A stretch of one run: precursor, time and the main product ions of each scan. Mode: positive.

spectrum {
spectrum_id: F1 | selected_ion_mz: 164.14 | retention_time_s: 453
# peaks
72.9378 = 0.212, 90.9483 = 0.078, 113.9641 = 0.798, 131.9745 = 0.194,
164.1436 = 1.000
}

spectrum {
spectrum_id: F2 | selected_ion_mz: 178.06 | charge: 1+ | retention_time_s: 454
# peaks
89.0391 = 0.098, 117.0338 = 0.447, 118.0371 = 0.064, 134.0364 = 0.033,
135.0445 = 0.050, 145.0286 = 1.000, 146.0319 = 0.179, 149.0598 = 0.242,
150.0632 = 0.041, 163.0391 = 0.057, 178.0582 = 0.063
}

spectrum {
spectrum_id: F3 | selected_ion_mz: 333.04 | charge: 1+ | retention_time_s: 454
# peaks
167.0004 = 0.051, 176.9849 = 0.061, 179.0010 = 0.051, 194.9953 = 0.165,
206.9952 = 0.322, 213.0055 = 0.057, 222.9904 = 0.064, 225.0059 = 1.000,
226.0096 = 0.050, 238.9851 = 0.142, 241.0003 = 0.080, 248.0220 = 0.078,
318.0760 = 0.056, 319.0844 = 0.118
}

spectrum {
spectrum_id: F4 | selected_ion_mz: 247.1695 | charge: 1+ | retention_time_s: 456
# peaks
93.0703 = 0.118, 95.0859 = 0.172, 105.0703 = 0.119, 107.0859 = 0.212,
119.0857 = 0.293, 121.1014 = 0.115, 131.0857 = 0.120, 133.1013 = 0.459,
145.1012 = 0.254, 159.1169 = 0.262, 173.1325 = 0.148, 177.0910 = 0.305,
201.1638 = 1.000, 202.1674 = 0.098
}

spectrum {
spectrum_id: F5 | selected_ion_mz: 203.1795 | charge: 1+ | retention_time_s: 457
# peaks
69.0705 = 0.114, 81.0704 = 0.124, 93.0703 = 0.081, 95.0859 = 0.396,
105.0702 = 0.283, 107.0858 = 0.178, 109.1014 = 0.312, 119.0857 = 0.471,
121.1013 = 0.160, 133.1012 = 0.697, 147.1168 = 0.853, 161.1326 = 0.425,
175.1481 = 0.086, 203.1795 = 1.000
}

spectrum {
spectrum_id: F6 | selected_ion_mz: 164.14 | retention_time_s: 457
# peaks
72.9377 = 0.191, 90.9481 = 0.069, 113.9638 = 0.727, 119.0493 = 0.022,
131.9742 = 0.181, 147.0440 = 0.124, 164.1433 = 1.000
}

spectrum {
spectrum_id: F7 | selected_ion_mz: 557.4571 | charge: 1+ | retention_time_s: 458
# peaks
55.0549 = 0.390, 67.0548 = 0.678, 69.0705 = 0.734, 81.0704 = 1.000,
83.0860 = 0.478, 93.0703 = 0.622, 95.0859 = 0.986, 105.0703 = 0.375,
107.0859 = 0.453, 109.1015 = 0.547, 119.0857 = 0.510, 121.1012 = 0.507,
133.1011 = 0.410, 135.1169 = 0.374
}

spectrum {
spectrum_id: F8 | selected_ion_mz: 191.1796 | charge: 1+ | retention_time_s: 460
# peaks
55.0549 = 0.096, 69.0705 = 0.317, 81.0704 = 0.200, 83.0860 = 0.220,
93.0703 = 0.303, 95.0859 = 0.857, 97.1017 = 0.138, 107.0859 = 0.594,
109.1014 = 0.484, 121.1013 = 0.928, 123.1175 = 0.088, 135.1169 = 0.771,
149.1326 = 0.233, 191.1795 = 1.000
}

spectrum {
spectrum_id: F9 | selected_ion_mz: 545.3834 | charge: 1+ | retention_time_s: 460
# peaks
81.0704 = 0.149, 95.0860 = 0.127, 107.0858 = 0.178, 125.0962 = 0.194,
127.0392 = 0.109, 137.0597 = 0.142, 139.0390 = 0.243, 153.0547 = 0.150,
191.1432 = 0.129, 201.1274 = 0.106, 219.1380 = 0.137, 229.1224 = 0.114,
237.1485 = 0.558, 265.1434 = 1.000
}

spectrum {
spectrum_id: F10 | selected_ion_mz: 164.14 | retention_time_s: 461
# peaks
72.9377 = 0.189, 90.9481 = 0.079, 113.9639 = 0.717, 131.9743 = 0.172,
164.1434 = 1.000
}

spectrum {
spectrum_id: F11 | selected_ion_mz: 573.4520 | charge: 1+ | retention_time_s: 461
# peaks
67.0549 = 0.665, 69.0705 = 0.488, 79.0548 = 0.426, 81.0704 = 1.000,
93.0702 = 0.665, 95.0860 = 0.831, 107.0858 = 0.593, 109.1014 = 0.563,
119.0858 = 0.462, 121.1014 = 0.592, 133.1012 = 0.391, 135.1169 = 0.498,
145.1011 = 0.343, 179.1432 = 0.514
}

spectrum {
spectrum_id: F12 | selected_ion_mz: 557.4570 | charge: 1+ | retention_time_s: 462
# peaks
55.0549 = 0.141, 67.0548 = 0.779, 69.0704 = 0.255, 79.0547 = 0.231,
81.0703 = 1.000, 83.0859 = 0.142, 93.0702 = 0.331, 95.0858 = 0.813,
107.0857 = 0.232, 109.1014 = 0.320, 119.0857 = 0.157, 121.1012 = 0.296,
123.1169 = 0.153, 135.1167 = 0.229
}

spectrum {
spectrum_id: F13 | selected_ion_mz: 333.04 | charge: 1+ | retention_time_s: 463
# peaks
166.9999 = 0.059, 176.9843 = 0.057, 179.0003 = 0.046, 194.9949 = 0.133,
206.9948 = 0.283, 213.0048 = 0.043, 222.9892 = 0.082, 225.0054 = 1.000,
238.9846 = 0.107, 240.9996 = 0.057, 243.0161 = 0.059, 248.0219 = 0.058,
318.0749 = 0.041, 319.0837 = 0.075
}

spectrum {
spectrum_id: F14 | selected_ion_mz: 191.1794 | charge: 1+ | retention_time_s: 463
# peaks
55.0549 = 0.093, 69.0705 = 0.378, 81.0704 = 0.179, 83.0860 = 0.196,
93.0703 = 0.297, 95.0859 = 0.825, 97.1015 = 0.152, 107.0858 = 0.561,
109.1014 = 0.567, 121.1013 = 0.965, 123.1169 = 0.101, 135.1169 = 0.900,
149.1325 = 0.244, 191.1794 = 1.000
}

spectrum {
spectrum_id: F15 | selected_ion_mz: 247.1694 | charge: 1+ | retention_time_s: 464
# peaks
81.0702 = 0.088, 93.0701 = 0.094, 95.0858 = 0.143, 105.0700 = 0.095,
107.0856 = 0.179, 119.0855 = 0.207, 121.1011 = 0.123, 131.0854 = 0.115,
133.1011 = 0.381, 145.1010 = 0.199, 159.1166 = 0.238, 173.1322 = 0.123,
177.0908 = 0.276, 201.1635 = 1.000
}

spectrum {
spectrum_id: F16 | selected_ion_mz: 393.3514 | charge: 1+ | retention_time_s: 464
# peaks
81.0704 = 0.497, 95.0860 = 1.000, 107.0859 = 0.371, 109.1015 = 0.496,
119.0857 = 0.256, 121.1014 = 0.392, 123.1170 = 0.322, 137.1326 = 0.320,
147.1167 = 0.260, 149.1326 = 0.312, 159.1170 = 0.286, 163.1482 = 0.271,
203.1796 = 0.262, 393.3521 = 0.330
}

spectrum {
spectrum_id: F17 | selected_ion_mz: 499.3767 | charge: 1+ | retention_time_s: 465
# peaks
95.0857 = 0.328, 107.0856 = 0.128, 109.1011 = 0.197, 119.0854 = 0.147,
121.1011 = 0.239, 133.1008 = 0.126, 135.1165 = 0.193, 147.1163 = 0.121,
149.1322 = 0.096, 163.1476 = 0.129, 189.1633 = 0.298, 191.1789 = 1.000,
203.1790 = 0.625, 205.1945 = 0.130
}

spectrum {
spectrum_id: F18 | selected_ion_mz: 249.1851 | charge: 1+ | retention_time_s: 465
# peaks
55.0550 = 0.095, 95.0861 = 0.173, 107.0860 = 0.150, 109.1016 = 0.143,
119.0859 = 0.184, 121.1015 = 0.114, 133.1014 = 0.274, 135.1172 = 0.075,
147.1170 = 0.223, 161.1328 = 0.104, 167.1069 = 0.070, 189.1640 = 0.101,
203.1798 = 1.000, 204.1832 = 0.094
}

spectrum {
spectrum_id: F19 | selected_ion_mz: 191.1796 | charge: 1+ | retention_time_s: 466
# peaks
55.0549 = 0.043, 69.0706 = 0.217, 81.0705 = 0.079, 83.0861 = 0.106,
93.0704 = 0.173, 95.0861 = 0.608, 97.1017 = 0.103, 107.0860 = 0.342,
109.1016 = 0.271, 121.1015 = 0.646, 123.1170 = 0.054, 135.1170 = 0.486,
149.1325 = 0.127, 191.1797 = 1.000
}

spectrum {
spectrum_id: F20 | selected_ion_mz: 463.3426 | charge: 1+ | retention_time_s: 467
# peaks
67.0549 = 0.371, 79.0547 = 0.258, 81.0705 = 0.431, 95.0860 = 0.295,
107.0860 = 1.000, 109.1016 = 0.299, 121.1017 = 0.207, 135.0805 = 0.219,
135.1172 = 0.196, 151.0757 = 0.209, 153.0912 = 0.363, 169.0860 = 0.381,
171.1015 = 0.246, 261.2212 = 0.282
}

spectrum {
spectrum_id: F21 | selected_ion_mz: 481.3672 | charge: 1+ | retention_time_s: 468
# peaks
67.0549 = 0.103, 79.0548 = 0.054, 81.0705 = 0.107, 93.0704 = 0.060,
95.0862 = 0.104, 107.0858 = 0.181, 109.1017 = 0.078, 121.1016 = 0.101,
123.0805 = 0.057, 135.0810 = 0.054, 135.1172 = 0.060, 153.0908 = 0.116,
171.1020 = 0.075, 481.3661 = 1.000
}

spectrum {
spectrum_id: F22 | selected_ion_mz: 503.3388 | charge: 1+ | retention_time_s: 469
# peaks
67.0552 = 0.056, 69.0710 = 0.057, 81.0709 = 0.122, 93.0708 = 0.051,
95.0866 = 0.114, 105.0708 = 0.039, 107.0866 = 0.047, 109.1020 = 0.054,
119.0862 = 0.033, 135.1179 = 0.046, 137.0607 = 0.052, 443.3166 = 0.044,
455.9344 = 0.033, 503.3367 = 1.000
}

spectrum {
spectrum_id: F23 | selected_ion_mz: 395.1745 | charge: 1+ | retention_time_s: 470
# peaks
57.0710 = 0.032, 69.0710 = 0.051, 81.0710 = 0.030, 98.0975 = 1.000,
182.1555 = 0.175, 311.1195 = 0.544, 312.1225 = 0.038
}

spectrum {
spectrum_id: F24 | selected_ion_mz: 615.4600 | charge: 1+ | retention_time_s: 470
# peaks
69.0710 = 0.069, 81.0711 = 0.085, 89.0609 = 0.089, 95.0868 = 0.091,
107.0867 = 0.087, 109.1025 = 0.077, 317.2088 = 0.133, 318.2141 = 0.128,
319.2267 = 0.431, 335.2230 = 0.084, 336.2268 = 0.077, 597.4542 = 0.315,
598.4587 = 0.098, 615.4636 = 1.000
}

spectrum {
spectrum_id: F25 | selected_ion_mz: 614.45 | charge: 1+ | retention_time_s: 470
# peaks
81.0709 = 0.114, 89.0609 = 0.141, 95.0867 = 0.118, 121.1020 = 0.074,
317.2111 = 1.000, 318.2144 = 0.315, 319.2258 = 0.335, 335.2213 = 0.443,
336.2261 = 0.134, 337.2372 = 0.317, 595.4373 = 0.191, 596.4422 = 0.135,
597.4512 = 0.134, 614.4523 = 0.712
}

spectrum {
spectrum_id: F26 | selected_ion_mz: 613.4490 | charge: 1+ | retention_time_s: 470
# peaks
60.0454 = 0.037, 63.9911 = 0.102, 63.9949 = 0.222, 67.0553 = 0.074,
81.0708 = 0.100, 89.0607 = 0.037, 317.2104 = 0.985, 318.2140 = 0.120,
319.2270 = 0.129, 333.2054 = 0.099, 335.2208 = 0.352, 337.2374 = 0.299,
595.4358 = 0.141, 613.4471 = 1.000
}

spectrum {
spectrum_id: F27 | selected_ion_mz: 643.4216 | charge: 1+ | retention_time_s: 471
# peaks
67.0551 = 0.028, 81.0710 = 0.037, 83.0866 = 0.024, 89.0608 = 0.047,
95.0866 = 0.040, 107.0866 = 0.028, 109.1021 = 0.028, 284.2685 = 0.024,
289.1427 = 0.029, 307.1533 = 0.601, 308.1554 = 0.038, 337.2763 = 0.030,
363.1797 = 0.141, 643.4215 = 1.000
}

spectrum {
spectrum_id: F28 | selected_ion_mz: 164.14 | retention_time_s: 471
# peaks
72.9379 = 0.248, 90.9483 = 0.083, 113.9642 = 0.897, 131.9747 = 0.205,
164.1438 = 1.000
}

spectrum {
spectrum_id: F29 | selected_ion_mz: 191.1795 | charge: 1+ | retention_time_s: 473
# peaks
55.0549 = 0.053, 69.0705 = 0.235, 81.0704 = 0.086, 83.0860 = 0.133,
93.0703 = 0.167, 95.0859 = 0.613, 97.1016 = 0.085, 107.0858 = 0.316,
109.1014 = 0.276, 121.1013 = 0.614, 123.1169 = 0.054, 135.1169 = 0.521,
149.1325 = 0.123, 191.1794 = 1.000
}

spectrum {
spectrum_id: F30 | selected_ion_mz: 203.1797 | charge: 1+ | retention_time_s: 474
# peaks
69.0706 = 0.111, 81.0705 = 0.110, 93.0704 = 0.061, 95.0860 = 0.313,
105.0704 = 0.233, 107.0860 = 0.174, 109.1016 = 0.249, 119.0859 = 0.378,
121.1015 = 0.128, 133.1014 = 0.608, 147.1170 = 0.568, 161.1327 = 0.305,
175.1484 = 0.100, 203.1797 = 1.000
}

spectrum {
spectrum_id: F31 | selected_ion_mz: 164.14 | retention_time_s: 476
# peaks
72.9379 = 0.190, 90.9483 = 0.067, 113.9642 = 0.760, 131.9746 = 0.166,
164.1438 = 1.000
}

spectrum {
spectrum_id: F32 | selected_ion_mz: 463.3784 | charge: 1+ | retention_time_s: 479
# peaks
57.0706 = 0.419, 69.0704 = 0.469, 71.0861 = 0.296, 81.0704 = 0.320,
83.0859 = 0.400, 95.0858 = 0.332, 97.1014 = 0.261, 109.1013 = 0.240,
137.0596 = 0.341, 139.0753 = 0.501, 165.0544 = 0.210, 177.0909 = 1.000,
179.0701 = 0.250, 445.3670 = 0.369
}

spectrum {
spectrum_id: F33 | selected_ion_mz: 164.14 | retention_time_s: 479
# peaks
72.9377 = 0.176, 90.9481 = 0.058, 113.9639 = 0.644, 131.9742 = 0.135,
164.1433 = 1.000
}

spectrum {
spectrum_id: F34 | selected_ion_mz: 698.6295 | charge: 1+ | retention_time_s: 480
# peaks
57.0706 = 0.158, 60.0451 = 1.000, 67.0548 = 0.241, 69.0705 = 0.220,
79.0548 = 0.141, 81.0704 = 0.347, 83.0859 = 0.192, 93.0703 = 0.149,
95.0859 = 0.396, 97.1016 = 0.188, 109.1013 = 0.215, 133.1013 = 0.148,
262.2527 = 0.625, 280.2632 = 0.359
}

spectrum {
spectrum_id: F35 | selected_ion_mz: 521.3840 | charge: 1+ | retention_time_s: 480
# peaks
81.0703 = 0.088, 107.0858 = 0.129, 125.0962 = 0.164, 127.0390 = 0.139,
137.0596 = 0.150, 139.0388 = 0.217, 153.0544 = 0.160, 191.1430 = 0.138,
201.1272 = 0.119, 219.1377 = 0.145, 229.1222 = 0.103, 237.1483 = 0.583,
247.1326 = 0.090, 265.1432 = 1.000
}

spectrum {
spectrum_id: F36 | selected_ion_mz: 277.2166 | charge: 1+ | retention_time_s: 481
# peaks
67.0549 = 0.399, 69.0706 = 0.252, 79.0548 = 0.502, 81.0704 = 0.502,
93.0703 = 1.000, 95.0860 = 0.358, 105.0702 = 0.225, 107.0859 = 0.660,
109.1014 = 0.234, 121.1014 = 0.557, 133.1014 = 0.228, 135.1169 = 0.551,
149.1324 = 0.242, 277.2166 = 0.222
}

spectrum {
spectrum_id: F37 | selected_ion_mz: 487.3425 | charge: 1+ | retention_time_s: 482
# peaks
55.0554 = 0.321, 57.0711 = 0.297, 69.0711 = 0.514, 81.0712 = 1.000,
93.0707 = 0.348, 95.0867 = 0.597, 105.0712 = 0.509, 107.0867 = 0.491,
109.1026 = 0.480, 121.1023 = 0.495, 131.0875 = 0.291, 133.1026 = 0.293,
207.1012 = 0.411, 373.3579 = 0.280
}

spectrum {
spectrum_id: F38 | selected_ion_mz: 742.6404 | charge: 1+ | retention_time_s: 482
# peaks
55.0553 = 0.135, 57.0710 = 0.107, 60.0455 = 0.758, 67.0554 = 0.098,
69.0710 = 0.224, 74.0611 = 1.000, 81.0709 = 0.190, 83.0866 = 0.521,
95.0866 = 0.165, 97.1023 = 0.104, 280.2653 = 0.175, 298.2762 = 0.131,
706.6182 = 0.124, 707.6209 = 0.099
}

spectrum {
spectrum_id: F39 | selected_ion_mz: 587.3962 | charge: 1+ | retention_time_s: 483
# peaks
67.0554 = 0.056, 81.0712 = 0.064, 93.0711 = 0.039, 95.0866 = 0.129,
105.0708 = 0.056, 107.0867 = 0.043, 109.1023 = 0.041, 121.1024 = 0.046,
133.1018 = 0.038, 305.1377 = 0.888, 306.1451 = 0.037, 307.1895 = 0.043,
323.1490 = 0.034, 587.3886 = 1.000
}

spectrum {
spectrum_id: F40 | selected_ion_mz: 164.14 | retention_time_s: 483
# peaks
72.9380 = 0.117, 90.9484 = 0.037, 113.9643 = 0.401, 122.0721 = 0.015,
131.9748 = 0.096, 135.1048 = 0.014, 164.1440 = 1.000
}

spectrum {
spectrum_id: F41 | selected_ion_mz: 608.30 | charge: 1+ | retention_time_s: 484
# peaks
447.2151 = 0.044, 459.2169 = 0.046, 460.2248 = 0.155, 461.2327 = 0.228,
462.2381 = 0.100, 473.2352 = 0.046, 474.2397 = 0.042, 505.2187 = 0.042,
547.2715 = 1.000, 548.2748 = 0.833, 549.2778 = 0.077, 575.2656 = 0.042,
576.2691 = 0.043, 608.2959 = 0.412
}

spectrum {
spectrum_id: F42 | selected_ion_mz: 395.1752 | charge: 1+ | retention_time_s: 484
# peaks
57.0706 = 0.039, 69.0704 = 0.035, 81.0703 = 0.035, 95.0859 = 0.038,
98.0968 = 1.000, 99.1001 = 0.031, 182.1540 = 0.181, 311.1171 = 0.525,
312.1205 = 0.035
}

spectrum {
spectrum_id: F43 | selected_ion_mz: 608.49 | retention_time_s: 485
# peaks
67.0548 = 0.035, 81.0704 = 0.038, 95.0859 = 0.030, 460.2218 = 0.055,
461.2290 = 0.120, 462.2368 = 0.122, 474.2386 = 0.039, 547.2720 = 0.075,
548.2742 = 1.000, 549.2775 = 0.115, 576.2704 = 0.039, 580.2999 = 0.030
}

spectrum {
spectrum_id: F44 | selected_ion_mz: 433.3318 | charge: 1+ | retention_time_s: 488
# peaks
67.0549 = 0.453, 79.0548 = 0.189, 81.0704 = 0.517, 95.0860 = 0.248,
107.0859 = 0.922, 109.1016 = 0.362, 111.0444 = 0.316, 121.1015 = 0.133,
123.1169 = 0.094, 125.0963 = 0.104, 133.1015 = 0.108, 153.0911 = 1.000,
171.1017 = 0.443, 245.2268 = 0.117
}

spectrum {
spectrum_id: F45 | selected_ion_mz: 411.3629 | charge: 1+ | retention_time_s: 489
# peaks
55.0549 = 0.253, 57.0706 = 0.173, 69.0705 = 0.397, 71.0861 = 0.106,
81.0703 = 0.202, 83.0860 = 1.000, 95.0859 = 0.169, 97.1016 = 0.137,
109.1014 = 0.152, 121.1013 = 0.116, 147.1167 = 0.108, 159.1167 = 0.125,
161.1323 = 0.110, 201.1634 = 0.099
}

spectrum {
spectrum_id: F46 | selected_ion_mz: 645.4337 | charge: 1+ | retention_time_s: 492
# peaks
289.1420 = 0.030, 307.1512 = 0.036, 465.3191 = 0.123, 543.3662 = 1.000,
544.3694 = 0.130, 561.3754 = 0.041, 645.4291 = 0.084
}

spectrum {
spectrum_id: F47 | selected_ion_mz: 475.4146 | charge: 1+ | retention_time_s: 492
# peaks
67.0548 = 0.638, 79.0546 = 0.256, 81.0703 = 0.857, 83.0859 = 0.349,
93.0702 = 0.475, 95.0858 = 1.000, 107.0857 = 0.399, 109.1013 = 0.570,
121.1012 = 0.465, 123.1168 = 0.241, 135.1168 = 0.312, 149.1322 = 0.271,
163.1479 = 0.203, 261.2211 = 0.294
}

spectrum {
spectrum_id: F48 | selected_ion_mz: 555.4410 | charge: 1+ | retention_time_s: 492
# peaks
67.0549 = 0.655, 69.0705 = 0.531, 81.0704 = 1.000, 93.0703 = 0.491,
95.0859 = 0.997, 105.0702 = 0.465, 109.1015 = 0.613, 119.0857 = 0.506,
121.1015 = 0.477, 131.0856 = 0.451, 133.1011 = 0.459, 145.1011 = 0.613,
159.1168 = 0.600, 173.1322 = 0.464
}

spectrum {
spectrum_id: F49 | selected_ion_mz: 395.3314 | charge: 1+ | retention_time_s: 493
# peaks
57.0706 = 0.180, 69.0705 = 1.000, 70.0739 = 0.077, 81.0704 = 0.119,
83.0860 = 0.271, 95.0859 = 0.103, 98.0968 = 0.116, 109.1014 = 0.095,
199.1483 = 0.067, 211.1479 = 0.083, 213.1641 = 0.072, 251.1796 = 0.091,
293.2264 = 0.068, 312.1201 = 0.059
}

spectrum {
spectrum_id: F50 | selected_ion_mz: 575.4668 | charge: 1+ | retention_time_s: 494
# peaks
55.0549 = 0.287, 67.0548 = 0.866, 69.0704 = 0.458, 79.0547 = 0.303,
81.0703 = 1.000, 83.0859 = 0.292, 93.0702 = 0.508, 95.0858 = 0.957,
107.0858 = 0.409, 109.1013 = 0.613, 119.0857 = 0.282, 121.1010 = 0.416,
133.1011 = 0.267, 135.1167 = 0.289
}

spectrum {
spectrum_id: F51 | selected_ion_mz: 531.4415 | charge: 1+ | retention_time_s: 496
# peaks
67.0548 = 0.565, 69.0704 = 0.571, 81.0704 = 0.958, 83.0860 = 0.592,
93.0703 = 1.000, 95.0859 = 0.915, 107.0858 = 0.807, 119.0856 = 0.489,
121.1013 = 0.895, 133.1012 = 0.613, 135.1168 = 0.963, 147.1167 = 0.581,
149.1324 = 0.682, 259.2055 = 0.518
}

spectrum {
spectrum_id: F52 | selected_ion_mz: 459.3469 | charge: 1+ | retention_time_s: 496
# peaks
67.0548 = 0.064, 81.0703 = 0.117, 93.0702 = 0.034, 95.0858 = 0.093,
109.1014 = 0.049, 123.1169 = 0.030, 137.0596 = 0.112, 181.1221 = 0.056,
197.1170 = 1.000, 198.1203 = 0.064
}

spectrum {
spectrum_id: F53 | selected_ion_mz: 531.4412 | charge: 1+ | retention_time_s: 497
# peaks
67.0548 = 0.539, 69.0705 = 0.641, 79.0547 = 0.481, 81.0703 = 0.971,
83.0859 = 0.616, 93.0702 = 1.000, 95.0859 = 0.826, 107.0858 = 0.771,
119.0857 = 0.518, 121.1013 = 0.937, 133.1012 = 0.532, 135.1168 = 0.947,
147.1167 = 0.569, 149.1324 = 0.687
}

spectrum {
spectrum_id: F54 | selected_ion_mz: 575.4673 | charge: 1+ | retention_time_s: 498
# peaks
55.0549 = 0.235, 67.0549 = 0.720, 69.0706 = 0.305, 81.0704 = 1.000,
83.0859 = 0.271, 93.0702 = 0.390, 95.0859 = 0.658, 97.1014 = 0.234,
107.0860 = 0.353, 109.1013 = 0.443, 119.0857 = 0.247, 121.1014 = 0.398,
133.1013 = 0.296, 147.1167 = 0.246
}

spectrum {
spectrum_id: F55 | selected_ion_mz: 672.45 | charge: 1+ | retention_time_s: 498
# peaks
289.1402 = 0.044, 491.3338 = 0.242, 492.3377 = 0.091, 569.3813 = 1.000,
570.3851 = 0.544, 571.3832 = 0.042, 587.3889 = 0.047
}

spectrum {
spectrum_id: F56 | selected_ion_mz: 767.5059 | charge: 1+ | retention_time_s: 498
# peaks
147.0417 = 0.152, 163.0365 = 0.537, 290.1484 = 0.191, 306.1436 = 0.940,
307.1480 = 0.086, 443.2029 = 0.137, 459.1986 = 0.073, 471.1993 = 0.050,
483.2016 = 0.062, 739.5128 = 0.059, 749.4952 = 0.358, 750.4989 = 0.078,
767.5067 = 1.000
}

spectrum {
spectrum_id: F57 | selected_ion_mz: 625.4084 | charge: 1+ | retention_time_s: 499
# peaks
67.0549 = 0.045, 69.0707 = 0.037, 81.0706 = 0.060, 95.0860 = 0.046,
289.1414 = 1.000, 290.1429 = 0.061, 345.1688 = 0.154, 345.2399 = 0.178,
625.4076 = 0.997
}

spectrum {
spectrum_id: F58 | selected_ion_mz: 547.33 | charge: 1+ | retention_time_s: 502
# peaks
304.0971 = 0.039, 332.0915 = 0.065, 333.0992 = 0.199, 334.1027 = 0.077,
348.1231 = 1.000, 349.1263 = 0.430, 350.1288 = 0.033
}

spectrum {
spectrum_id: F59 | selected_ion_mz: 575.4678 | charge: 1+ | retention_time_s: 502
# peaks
67.0549 = 0.805, 69.0705 = 0.468, 79.0547 = 0.324, 81.0704 = 1.000,
83.0860 = 0.294, 93.0703 = 0.631, 95.0859 = 0.900, 105.0701 = 0.267,
107.0858 = 0.473, 109.1014 = 0.625, 119.0858 = 0.301, 121.1013 = 0.469,
133.1013 = 0.291, 137.0961 = 0.293
}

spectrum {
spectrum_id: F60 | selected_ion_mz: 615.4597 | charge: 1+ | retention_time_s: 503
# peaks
67.0547 = 0.030, 89.0601 = 0.118, 195.0989 = 0.285, 221.1145 = 0.201,
317.2111 = 0.076, 335.2190 = 1.000, 336.2223 = 0.095
}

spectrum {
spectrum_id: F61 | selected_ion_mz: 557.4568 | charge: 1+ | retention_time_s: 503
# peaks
67.0549 = 0.723, 69.0705 = 0.831, 81.0704 = 1.000, 83.0860 = 0.644,
93.0703 = 0.678, 95.0859 = 0.972, 105.0701 = 0.478, 107.0859 = 0.628,
109.1015 = 0.551, 119.0857 = 0.541, 121.1013 = 0.721, 133.1012 = 0.636,
135.1168 = 0.662, 147.1167 = 0.600
}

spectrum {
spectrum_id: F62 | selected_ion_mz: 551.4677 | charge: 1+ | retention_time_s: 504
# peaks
57.0707 = 0.361, 67.0549 = 0.604, 69.0705 = 0.390, 71.0861 = 0.288,
81.0705 = 1.000, 83.0861 = 0.292, 93.0704 = 0.423, 95.0860 = 0.870,
107.0859 = 0.323, 109.1015 = 0.478, 119.0856 = 0.265, 121.1015 = 0.431,
133.1012 = 0.255, 135.1169 = 0.336
}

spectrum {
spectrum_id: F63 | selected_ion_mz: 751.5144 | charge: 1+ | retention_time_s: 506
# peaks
134.0342 = 0.037, 147.0421 = 0.792, 290.1497 = 1.000, 291.1533 = 0.063,
733.5040 = 0.125, 751.5146 = 0.429
}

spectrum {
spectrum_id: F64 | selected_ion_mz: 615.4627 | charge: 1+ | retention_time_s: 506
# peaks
67.0553 = 0.110, 69.0708 = 0.107, 81.0708 = 0.213, 89.0606 = 0.369,
93.0707 = 0.134, 95.0863 = 0.153, 107.0870 = 0.079, 109.1023 = 0.053,
133.0868 = 0.105, 195.1001 = 0.304, 235.1315 = 0.520, 333.2052 = 0.316,
335.2210 = 1.000, 336.2248 = 0.053
}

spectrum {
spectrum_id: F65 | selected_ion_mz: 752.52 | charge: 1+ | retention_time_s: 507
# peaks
134.0341 = 0.052, 147.0419 = 0.923, 148.0451 = 0.085, 290.1495 = 1.000,
291.1529 = 0.208, 733.5034 = 0.076, 734.5060 = 0.077, 752.5171 = 0.242
}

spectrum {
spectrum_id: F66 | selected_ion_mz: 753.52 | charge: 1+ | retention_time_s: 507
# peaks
134.0341 = 0.054, 147.0420 = 1.000, 148.0453 = 0.223, 290.1496 = 0.890,
291.1529 = 0.539, 292.1555 = 0.080, 734.5068 = 0.127, 735.5106 = 0.063,
753.5205 = 0.201
}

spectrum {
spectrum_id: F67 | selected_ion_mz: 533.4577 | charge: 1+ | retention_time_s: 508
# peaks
57.0706 = 0.248, 67.0549 = 0.640, 69.0706 = 0.333, 79.0548 = 0.261,
81.0705 = 1.000, 83.0861 = 0.344, 93.0704 = 0.467, 95.0860 = 0.957,
107.0859 = 0.433, 109.1016 = 0.487, 121.1015 = 0.475, 135.1170 = 0.363,
149.1326 = 0.284, 261.2216 = 0.489
}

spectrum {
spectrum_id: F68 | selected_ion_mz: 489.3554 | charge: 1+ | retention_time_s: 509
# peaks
57.0707 = 0.025, 81.0705 = 0.043, 93.0704 = 0.026, 95.0858 = 0.046,
107.0861 = 0.031, 109.1018 = 0.031, 111.1254 = 0.026, 119.0856 = 0.031,
121.1021 = 0.024, 129.1104 = 0.021, 133.1013 = 0.031, 147.1158 = 0.021,
281.8389 = 0.021, 489.3563 = 1.000
}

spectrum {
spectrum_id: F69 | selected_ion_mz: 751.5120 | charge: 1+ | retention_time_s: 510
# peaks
134.0339 = 0.039, 147.0415 = 0.756, 290.1486 = 1.000, 291.1529 = 0.059,
733.5023 = 0.110, 734.5019 = 0.030, 751.5117 = 0.385
}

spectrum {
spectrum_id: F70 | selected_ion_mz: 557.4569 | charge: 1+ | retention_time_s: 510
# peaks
55.0549 = 0.315, 67.0548 = 0.640, 69.0705 = 0.487, 79.0547 = 0.431,
81.0703 = 1.000, 93.0702 = 0.629, 95.0858 = 0.828, 105.0701 = 0.367,
107.0858 = 0.484, 109.1014 = 0.424, 119.0856 = 0.329, 121.1012 = 0.528,
133.1011 = 0.396, 135.1166 = 0.333
}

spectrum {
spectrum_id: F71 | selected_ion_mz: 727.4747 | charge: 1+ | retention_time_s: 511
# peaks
81.0703 = 0.041, 95.0860 = 0.031, 289.1407 = 0.693, 311.2932 = 0.056,
345.1667 = 0.159, 625.4071 = 1.000, 626.4114 = 0.144, 643.4160 = 0.051,
709.4601 = 0.034, 727.4673 = 0.042
}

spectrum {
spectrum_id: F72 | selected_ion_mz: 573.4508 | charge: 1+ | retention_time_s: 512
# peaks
67.0549 = 0.638, 69.0706 = 0.454, 79.0549 = 0.536, 81.0705 = 1.000,
91.0546 = 0.402, 93.0703 = 0.463, 95.0859 = 0.659, 105.0703 = 0.338,
107.0859 = 0.745, 119.0859 = 0.419, 121.1013 = 0.378, 125.0965 = 0.338,
133.1012 = 0.470, 573.4443 = 0.354
}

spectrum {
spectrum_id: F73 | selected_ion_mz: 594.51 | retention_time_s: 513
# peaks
67.0548 = 0.372, 71.0863 = 0.475, 81.0704 = 0.459, 93.0704 = 0.538,
95.0860 = 0.610, 107.0860 = 0.441, 121.1015 = 0.660, 133.1014 = 0.208,
135.1171 = 0.550, 151.1121 = 0.577, 179.1432 = 1.000, 277.2166 = 0.474,
311.2945 = 0.515, 317.2115 = 0.752
}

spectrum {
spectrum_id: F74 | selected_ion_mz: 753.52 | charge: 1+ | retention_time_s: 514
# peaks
134.0344 = 0.060, 147.0421 = 0.988, 148.0452 = 0.218, 290.1497 = 1.000,
291.1534 = 0.670, 292.1573 = 0.124, 427.2107 = 0.107, 428.2137 = 0.138,
455.2033 = 0.043, 456.2083 = 0.056, 724.5213 = 0.068, 734.5071 = 0.449,
735.5104 = 0.248, 753.5203 = 0.605
}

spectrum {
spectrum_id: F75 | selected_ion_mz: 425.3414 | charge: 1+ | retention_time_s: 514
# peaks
55.0549 = 0.234, 57.0706 = 0.135, 69.0705 = 0.328, 71.0861 = 0.079,
81.0704 = 0.107, 83.0860 = 1.000, 95.0859 = 0.054, 97.1015 = 0.122,
107.0856 = 0.046, 109.1016 = 0.046, 133.1013 = 0.071, 137.0596 = 0.110,
286.1920 = 0.073, 425.3397 = 0.048
}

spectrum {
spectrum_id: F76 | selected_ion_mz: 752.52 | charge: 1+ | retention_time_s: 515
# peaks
134.0341 = 0.046, 147.0419 = 0.831, 148.0453 = 0.088, 290.1494 = 1.000,
291.1535 = 0.260, 427.2105 = 0.118, 428.2131 = 0.047, 443.2055 = 0.057,
455.2039 = 0.046, 723.5177 = 0.038, 733.5026 = 0.234, 734.5068 = 0.249,
752.5170 = 0.627
}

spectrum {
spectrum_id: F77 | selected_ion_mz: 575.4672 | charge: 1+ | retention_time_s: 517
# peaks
67.0548 = 0.365, 71.0861 = 0.504, 79.0547 = 0.355, 81.0704 = 0.698,
93.0703 = 0.555, 95.0859 = 0.560, 99.0807 = 0.342, 107.0858 = 0.446,
119.0857 = 0.269, 121.1013 = 0.440, 133.1014 = 0.269, 135.1168 = 0.475,
161.1325 = 0.273, 179.1430 = 1.000
}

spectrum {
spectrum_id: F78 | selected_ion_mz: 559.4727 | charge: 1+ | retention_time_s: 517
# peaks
55.0549 = 0.279, 67.0548 = 0.669, 69.0705 = 0.544, 81.0704 = 1.000,
83.0860 = 0.444, 93.0702 = 0.432, 95.0859 = 0.906, 97.1015 = 0.303,
107.0858 = 0.403, 109.1014 = 0.542, 121.1013 = 0.450, 123.1170 = 0.273,
133.1012 = 0.254, 135.1168 = 0.425
}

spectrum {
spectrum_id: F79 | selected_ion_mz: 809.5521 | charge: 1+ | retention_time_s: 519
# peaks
96.0187 = 0.071, 97.0266 = 0.100, 113.0214 = 0.049, 147.0419 = 0.117,
156.0396 = 0.656, 169.0474 = 0.246, 183.0635 = 0.051, 240.1338 = 0.114,
253.1416 = 0.036, 262.2534 = 0.059, 364.1863 = 1.000, 365.1899 = 0.088,
529.3539 = 0.038, 809.5555 = 0.257
}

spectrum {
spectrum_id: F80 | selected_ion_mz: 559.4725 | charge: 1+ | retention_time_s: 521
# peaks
55.0549 = 0.164, 67.0548 = 0.681, 69.0704 = 0.276, 79.0547 = 0.149,
81.0703 = 1.000, 83.0859 = 0.202, 93.0702 = 0.302, 95.0858 = 0.811,
107.0857 = 0.220, 109.1013 = 0.386, 119.0857 = 0.153, 121.1013 = 0.255,
123.1168 = 0.171, 135.1168 = 0.165
}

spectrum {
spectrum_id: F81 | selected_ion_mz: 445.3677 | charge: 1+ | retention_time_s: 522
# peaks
55.0549 = 0.243, 57.0706 = 0.570, 69.0705 = 0.806, 71.0861 = 0.462,
81.0704 = 0.541, 83.0860 = 0.622, 93.0703 = 0.239, 95.0859 = 0.443,
97.1015 = 0.451, 107.0857 = 0.271, 109.1014 = 0.319, 139.0753 = 1.000,
165.0548 = 0.269, 165.0906 = 0.330
}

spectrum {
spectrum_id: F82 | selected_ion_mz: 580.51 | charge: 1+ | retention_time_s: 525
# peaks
55.0555 = 0.271, 67.0555 = 0.527, 69.0711 = 0.732, 81.0711 = 1.000,
83.0868 = 0.558, 93.0712 = 0.356, 95.0868 = 0.865, 97.1025 = 0.454,
107.0867 = 0.302, 109.1024 = 0.520, 121.1025 = 0.427, 123.1181 = 0.238,
135.1182 = 0.310, 147.1182 = 0.208
}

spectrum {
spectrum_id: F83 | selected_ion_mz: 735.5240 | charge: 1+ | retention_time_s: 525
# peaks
134.0350 = 0.044, 147.0430 = 0.767, 290.1515 = 1.000, 291.1552 = 0.065,
468.3616 = 0.066, 717.5123 = 0.049, 735.5239 = 0.210
}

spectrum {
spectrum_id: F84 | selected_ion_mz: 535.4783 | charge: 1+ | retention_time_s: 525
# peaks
55.0555 = 0.256, 57.0711 = 0.332, 67.0555 = 0.679, 69.0711 = 0.546,
71.0868 = 0.267, 81.0711 = 0.935, 83.0868 = 0.490, 93.0712 = 0.435,
95.0868 = 1.000, 97.1024 = 0.261, 107.0868 = 0.345, 109.1024 = 0.592,
121.1024 = 0.342, 135.1182 = 0.273
}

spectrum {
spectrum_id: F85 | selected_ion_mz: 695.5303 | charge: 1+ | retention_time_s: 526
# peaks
69.0710 = 0.045, 81.0710 = 0.054, 83.0866 = 0.046, 95.0865 = 0.054,
107.0866 = 0.057, 137.0607 = 0.356, 165.0922 = 1.000, 189.0925 = 0.049,
199.1131 = 0.060, 203.1081 = 0.123, 203.1444 = 0.050, 213.1290 = 0.046,
217.1239 = 0.070, 249.1503 = 0.083
}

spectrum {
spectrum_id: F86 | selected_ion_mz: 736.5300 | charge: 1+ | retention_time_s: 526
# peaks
134.0348 = 0.052, 147.0426 = 0.922, 148.0459 = 0.074, 290.1508 = 1.000,
291.1542 = 0.209, 468.3608 = 0.046, 717.5112 = 0.036, 718.5142 = 0.032,
736.5256 = 0.117
}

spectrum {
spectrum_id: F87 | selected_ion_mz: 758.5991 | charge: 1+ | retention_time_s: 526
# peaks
81.0709 = 0.040, 95.0865 = 0.038, 107.0865 = 0.042, 137.0605 = 0.212,
165.0919 = 1.000, 166.0953 = 0.051, 189.0920 = 0.042, 199.1130 = 0.043,
203.1079 = 0.098, 203.1442 = 0.050, 205.1235 = 0.037, 213.1278 = 0.038,
217.1236 = 0.066, 249.1498 = 0.159
}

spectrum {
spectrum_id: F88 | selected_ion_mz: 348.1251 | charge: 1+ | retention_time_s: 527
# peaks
304.0970 = 0.263, 305.1006 = 0.024, 315.0896 = 0.055, 316.0970 = 0.036,
318.0760 = 0.177, 319.0823 = 0.022, 332.0921 = 0.473, 333.0996 = 0.603,
334.1035 = 0.050, 348.1235 = 1.000
}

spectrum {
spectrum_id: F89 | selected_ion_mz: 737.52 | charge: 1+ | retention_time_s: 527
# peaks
134.0340 = 0.048, 147.0418 = 1.000, 148.0451 = 0.224, 290.1491 = 0.836,
291.1525 = 0.527, 292.1551 = 0.100, 469.3618 = 0.039, 718.5112 = 0.051,
719.5146 = 0.031, 737.5225 = 0.107
}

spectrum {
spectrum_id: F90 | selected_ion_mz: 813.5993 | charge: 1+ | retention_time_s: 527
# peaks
59.0612 = 0.407, 60.0452 = 0.110, 101.0715 = 1.000
}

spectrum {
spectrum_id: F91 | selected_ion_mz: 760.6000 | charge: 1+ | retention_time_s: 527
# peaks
81.0705 = 0.044, 95.0860 = 0.041, 107.0861 = 0.043, 137.0599 = 0.220,
138.0633 = 0.066, 165.0913 = 1.000, 166.0947 = 0.358, 189.0913 = 0.040,
199.1124 = 0.038, 203.1069 = 0.099, 205.1234 = 0.041, 217.1228 = 0.054,
249.1489 = 0.105, 250.1526 = 0.062
}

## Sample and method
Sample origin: Euphorbiaceae
Mass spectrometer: Q-Exactive Plus
Preparation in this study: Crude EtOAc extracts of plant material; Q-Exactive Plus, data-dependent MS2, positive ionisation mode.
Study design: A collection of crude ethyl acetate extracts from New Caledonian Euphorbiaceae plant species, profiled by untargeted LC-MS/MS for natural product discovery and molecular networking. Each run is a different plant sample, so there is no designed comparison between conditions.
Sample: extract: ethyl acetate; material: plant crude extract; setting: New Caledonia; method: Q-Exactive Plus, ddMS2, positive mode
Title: New Caledonian Euphorbiaceae part1
MassIVE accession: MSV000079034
